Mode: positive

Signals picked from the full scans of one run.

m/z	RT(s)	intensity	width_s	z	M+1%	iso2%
787.156	259	3.5e1	3	-	-	-
186.954	259	2.5e1	4	-	-	-
611.108	260	7.6e1	5	-	-	-
815.148	261	2.7e1	3	-	-	-
483.205	261	1.3e1	3	-	-	-
169.972	261	1.2e1	3	-	-	-
579.124	261	3.2e1	4	-	-	-
610.226	261	1.3e1	3	-	-	-
810.031	263	6.6e1	4	-	-	-
395.071	263	4.6e1	4	-	-	-
202.086	263	4.6e1	3	-	-	-
518.173	263	3.2e1	4	-	-	-
197.073	263	5.6e1	4	-	-	-
567.123	263	3.7e1	5	-	-	-
771.133	264	4.6e1	4	-	-	-
542.175	264	1.7e1	3	-	-	-
771.141	264	4.9e1	4	-	-	-
1381.229	264	3.9e1	4	1	77	-
541.152	264	1.2e1	4	-	-	-
841.046	265	5.4e1	4	-	-	-
840.035	265	3.8e1	4	-	-	-
809.107	265	2.1e1	4	-	-	-
1464.136	265	5.2e1	2	1	103	-
1574.251	265	4.3e1	2	-	-	-
1273.170	265	3.4e1	3	-	-	-
843.047	265	1.7e1	4	-	-	-
655.145	265	1.4e1	5	-	-	-
801.118	266	5.9e1	4	-	-	-
629.676	266	5.3e1	3	-	-	-
649.079	266	4.4e1	3	-	-	-
373.221	266	2.9e1	4	-	-	-
141.957	266	2.7e1	4	-	-	-
803.115	266	2.3e1	4	-	-	-
130.010	267	1.6e1	4	-	-	-
578.096	268	1.7e1	3	-	-	-
565.116	268	5.0e1	4	-	-	-
611.112	269	6.4e1	15	-	-	-
737.010	269	3.4e1	5	3	90	-
249.103	269	2.6e1	4	-	-	-
186.957	270	2.5e1	3	-	-	-
211.084	270	1.3e1	3	-	-	-
536.190	270	3.8e1	6	1	45	-
515.200	270	3.1e1	3	-	-	-
772.127	270	2.1e1	4	-	-	-
113.969	271	6.0e1	8	-	-	-
593.102	271	5.9e1	6	-	-	-
128.955	271	4.4e1	3	-	-	-
201.114	271	1.5e1	5	-	-	-
581.117	271	1.8e1	3	-	-	-
715.083	272	7.0e1	4	1	42	-
682.074	272	6.0e1	2	-	-	-
777.015	272	2.9e1	3	1	69	-
158.003	272	3.4e1	32	-	-	-
141.961	273	3.4e1	11	-	-	-
637.121	273	2.6e1	2	-	-	-
415.085	274	1.6e1	4	-	-	-
593.110	274	7.2e1	3	-	-	-
186.954	274	2.9e1	4	-	-	-
130.009	276	1.2e1	3	-	-	-
112.019	276	1.4e1	8	-	-	-
363.118	277	4.5e1	4	-	-	-
128.952	277	4.1e1	19	-	-	-
581.103	277	5.9e1	4	-	-	-
612.117	277	1.5e1	5	-	-	-
339.054	279	6.5e1	3	-	-	-
233.074	279	5.8e1	3	-	-	-
137.060	279	5.4e1	3	-	-	-
565.124	279	2.1e1	6	-	-	-
409.082	279	1.8e1	3	-	-	-
526.054	279	1.7e1	4	-	-	-
235.170	279	1.2e1	3	-	-	-
303.034	281	4.4e1	4	-	-	-
540.204	281	4.9e1	4	-	-	-
229.969	282	1.9e1	3	-	-	-
423.093	282	1.7e1	5	-	-	-
584.187	283	3.3e1	4	-	-	-
578.114	283	2.6e1	5	-	-	-
102.016	283	1.7e1	14	-	-	-
735.837	284	3.0e1	4	2	51	-
177.047	284	1.8e1	2	-	-	-
110.020	284	1.2e1	5	-	-	-
130.968	285	5.6e1	26	-	-	-
112.019	285	1.3e1	4	-	-	-
480.097	286	5.7e1	4	-	-	-
626.243	287	4.6e1	4	-	-	-
578.113	287	2.9e1	4	-	-	-
186.955	287	3.0e1	5	-	-	-
565.112	287	1.7e1	7	-	-	-
128.951	288	4.2e1	6	-	-	-
111.986	288	2.1e1	8	-	-	-
141.962	289	3.8e1	9	-	-	-
130.005	289	1.9e1	8	-	-	-
624.223	290	4.5e1	5	-	-	-
578.125	290	2.9e1	4	-	-	-
165.052	290	4.8e1	2	-	-	-
763.116	291	3.0e1	4	-	-	-
816.129	291	3.0e1	5	1	64	-
158.006	291	2.8e1	5	-	-	-
1654.179	291	2.7e1	3	-	-	-
828.085	291	2.7e1	3	-	-	-
